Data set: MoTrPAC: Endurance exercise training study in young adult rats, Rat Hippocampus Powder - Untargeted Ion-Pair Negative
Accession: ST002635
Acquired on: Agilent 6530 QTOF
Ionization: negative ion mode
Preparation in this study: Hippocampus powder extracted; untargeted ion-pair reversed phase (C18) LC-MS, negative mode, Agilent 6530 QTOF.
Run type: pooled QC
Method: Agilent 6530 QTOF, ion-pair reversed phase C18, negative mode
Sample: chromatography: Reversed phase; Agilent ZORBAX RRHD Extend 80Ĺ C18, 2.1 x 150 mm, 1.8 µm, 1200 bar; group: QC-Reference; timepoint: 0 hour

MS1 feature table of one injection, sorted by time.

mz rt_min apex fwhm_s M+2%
969.043 13.17 1.1e3 10 -
708.042 13.17 9.4e2 10 -
945.051 13.17 9.1e2 8 -
963.049 13.17 8.8e2 8 -
549.028 13.17 8.4e2 10 -
542.161 13.17 7.4e2 7 -
527.017 13.17 7.2e2 7 -
645.031 13.19 2.0e3 26 -
723.041 13.19 1.8e3 19 -
715.050 13.19 1.7e3 13 -
575.030 13.19 1.4e3 18 -
621.030 13.19 1.4e3 7 -
605.032 13.19 1.3e3 24 -
537.020 13.19 1.3e3 35 -
676.029 13.19 1.2e3 11 -
833.042 13.19 1.2e3 6 -
865.036 13.19 1.0e3 15 -
943.057 13.19 9.9e2 9 -
741.038 13.21 1.9e3 30 -
779.033 13.21 1.7e3 15 -
583.033 13.21 1.6e3 26 -
685.049 13.21 1.6e3 7 -
599.025 13.21 1.3e3 17 -
561.032 13.21 1.2e3 9 -
750.060 13.21 1.2e3 9 -
867.039 13.21 1.1e3 23 -
664.028 13.21 1.0e3 10 -
967.049 13.21 9.4e2 32 -
804.034 13.21 8.4e2 9 -
991.053 13.21 8.3e2 16 -
487.018 13.21 7.6e2 9 -
745.038 13.22 1.8e3 22 -
735.039 13.22 1.7e3 22 -
701.033 13.22 1.7e3 11 -
609.029 13.22 1.7e3 13 -
551.031 13.22 1.6e3 42 -
631.030 13.22 1.5e3 25 -
947.030 13.22 1.1e3 13 -
985.011 13.22 1.1e3 6 -
923.042 13.22 1.1e3 22 -
557.004 13.22 9.1e2 10 -
531.018 13.22 9.1e2 14 -
624.032 13.22 9.1e2 21 -
505.010 13.22 8.6e2 4 -
618.025 13.22 8.0e2 19 -
612.041 13.22 7.9e2 8 -
999.054 13.22 7.5e2 16 -
719.040 13.24 1.8e3 20 -
923.064 13.24 1.2e3 8 -
474.981 13.24 1.1e3 27 -
390.001 13.24 9.9e2 14 -
975.056 13.24 8.7e2 21 -
827.031 13.25 1.9e3 5 -
677.046 13.25 1.9e3 10 -
665.040 13.25 1.9e3 13 -
625.039 13.25 1.8e3 22 -
733.035 13.25 1.7e3 8 -
737.056 13.25 1.5e3 7 -
595.026 13.25 1.5e3 7 -
554.009 13.25 1.5e3 68 -
589.035 13.25 1.4e3 15 -
931.047 13.25 1.2e3 15 -
859.048 13.25 1.1e3 20 -
907.048 13.25 9.9e2 15 -
718.035 13.25 9.1e2 10 -
533.026 13.25 8.3e2 20 -
514.008 13.25 8.0e2 12 -
709.041 13.27 2.0e3 23 -
771.038 13.27 1.9e3 26 -
327.198 13.27 1.3e3 11 -
529.022 13.27 1.3e3 10 -
927.037 13.27 1.1e3 17 -
724.037 13.27 1.1e3 8 -
519.023 13.27 1.0e3 20 -
658.031 13.27 8.5e2 12 -
762.033 13.27 8.0e2 15 -
603.044 13.29 1.8e3 19 -
853.040 13.29 1.6e3 11 -
775.044 13.29 1.5e3 14 -
581.025 13.29 1.4e3 16 -
660.043 13.29 1.3e3 36 -
941.047 13.29 1.2e3 18 -
547.027 13.29 1.0e3 16 -
935.063 13.29 9.7e2 8 -
594.029 13.29 8.4e2 22 -
832.039 13.29 8.1e2 9 -
523.026 13.29 7.9e2 10 -
477.950 13.29 7.6e2 7 -
1013.042 13.29 6.8e2 12 -
954.050 13.29 6.8e2 10 -
647.040 13.30 2.3e3 29 -
685.039 13.30 1.8e3 11 -
857.048 13.30 1.3e3 7 -
905.041 13.30 1.2e3 20 -
640.038 13.30 1.1e3 9 -
810.061 13.30 1.1e3 11 -
758.054 13.30 1.0e3 11 -
955.048 13.30 1.0e3 15 -
497.238 13.30 8.1e2 5 -
703.045 13.32 2.1e3 22 -
